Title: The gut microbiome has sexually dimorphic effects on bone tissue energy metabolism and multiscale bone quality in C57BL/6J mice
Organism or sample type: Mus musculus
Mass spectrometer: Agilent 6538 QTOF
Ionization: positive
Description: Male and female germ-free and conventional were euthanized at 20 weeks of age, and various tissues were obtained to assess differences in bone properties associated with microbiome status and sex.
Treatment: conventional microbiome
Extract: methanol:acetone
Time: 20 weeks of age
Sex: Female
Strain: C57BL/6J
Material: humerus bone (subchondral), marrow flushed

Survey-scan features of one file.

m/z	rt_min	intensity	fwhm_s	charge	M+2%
252.965	24.45	2.0e3	12	-	-
102.215	24.47	2.2e3	23	-	-
213.139	24.56	2.0e3	11	-	-
231.058	24.61	3.2e3	8	-	-
447.894	24.61	2.5e3	16	-	-
204.058	24.70	2.4e3	14	-	-
133.956	24.70	2.0e3	20	-	-
839.832	24.70	1.5e3	8	-	-
635.874	24.75	1.5e3	12	-	-
213.007	24.77	2.6e3	12	-	-
269.991	24.77	2.3e3	22	-	-
102.246	24.79	1.7e3	15	-	-
203.061	24.81	1.6e3	8	-	-
102.267	24.81	1.6e3	5	-	-
437.190	24.84	1.9e3	11	-	-
